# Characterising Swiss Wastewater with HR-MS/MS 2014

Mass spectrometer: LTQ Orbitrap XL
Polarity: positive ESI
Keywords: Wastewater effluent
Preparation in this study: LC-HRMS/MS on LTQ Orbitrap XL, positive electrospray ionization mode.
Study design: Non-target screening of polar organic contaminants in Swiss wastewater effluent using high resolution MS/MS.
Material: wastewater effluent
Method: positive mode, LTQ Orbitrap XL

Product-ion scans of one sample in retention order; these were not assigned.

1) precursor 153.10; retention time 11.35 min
69.000=3
94.958=8
98.948=15
107.138=19
108.864=57
111.038=7
121.017=91
124.921=50
135.040=100
135.829=15
138.119=7

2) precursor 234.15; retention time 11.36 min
86.000=4
86.983=5
94.950=4
97.862=12
98.969=18
100.009=9
113.101=4
118.900=9
119.898=21
121.123=9
125.983=14
126.931=27
128.075=20
145.992=5
148.008=13
149.060=5
158.957=6
160.010=10
175.088=6
176.051=6
177.925=6
188.023=16
191.126=6
192.009=32
202.015=5
206.032=15
216.098=29
217.003=100

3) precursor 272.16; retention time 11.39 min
114.091=12
132.102=3
195.067=2
208.075=3
210.091=36
236.071=5
254.081=100

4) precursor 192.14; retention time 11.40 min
116.019=2
118.974=22
132.929=2
136.042=3
149.906=4
155.957=16
159.943=13
163.920=4
173.998=100
174.900=11

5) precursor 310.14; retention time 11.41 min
185.958=2
187.004=100
193.069=3
194.885=3
206.966=16
220.968=79
224.989=10
235.005=21
247.041=3
263.921=2
265.012=12
266.013=4
268.183=2
275.066=5
278.024=5
292.002=36
292.946=33

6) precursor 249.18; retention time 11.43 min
147.080=2
160.953=5
167.104=2
173.056=4
174.947=11
177.040=2
187.118=3
189.056=13
190.941=4
193.063=6
203.018=9
205.082=4
207.008=7
213.044=5
217.085=2
221.022=3
231.012=100
231.908=10

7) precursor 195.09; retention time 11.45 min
82.961=2
88.978=7
108.954=2
125.013=3
132.934=12
135.031=14
136.000=4
136.980=4
137.881=64
138.925=6
149.050=60
150.144=3
150.863=8
152.957=11
153.970=2
162.892=20
165.074=4
166.936=71
176.963=100
177.979=4
180.144=5

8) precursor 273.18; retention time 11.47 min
71.980=4
101.864=4
110.040=4
114.091=11
115.095=5
145.064=5
157.076=4
171.081=4
211.095=33
213.129=5
216.943=5
227.145=6
255.085=100
273.182=18

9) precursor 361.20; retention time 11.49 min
100.012=14
129.091=39
150.180=13
169.121=31
199.135=16
232.996=14
303.215=19
361.202=100

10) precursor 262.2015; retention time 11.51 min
130.980=4
147.966=4
162.176=4
174.932=4
176.030=8
177.076=4
186.059=8
187.064=3
188.066=5
189.965=4
191.029=7
199.790=7
202.225=9
204.106=13
205.857=3
207.062=5
207.898=10
218.032=18
219.233=13
220.262=5
221.094=9
222.118=26
228.095=7
232.040=9
235.968=10
246.014=100
247.039=34
249.096=7

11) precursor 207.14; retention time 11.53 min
71.975=18
95.011=9
107.075=6
109.017=6
119.005=10
120.865=6
123.006=6
125.056=7
128.955=12
132.913=59
134.983=13
136.971=7
145.062=35
146.921=29
148.937=18
150.118=4
151.055=88
160.995=39
161.993=4
163.064=10
164.891=68
171.068=8
174.987=26
176.970=7
179.071=24
189.039=100
190.009=12
191.974=6

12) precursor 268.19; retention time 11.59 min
126.046=6
149.919=5
156.076=6
156.973=10
158.939=14
162.006=10
171.923=8
181.920=9
183.122=19
190.876=9
198.077=5
208.118=14
209.054=10
210.073=7
212.003=5
222.074=18
226.147=21
231.859=15
232.978=27
235.061=4
236.049=22
238.113=7
239.043=11
240.112=24
241.092=11
249.967=100
250.946=99
252.973=20
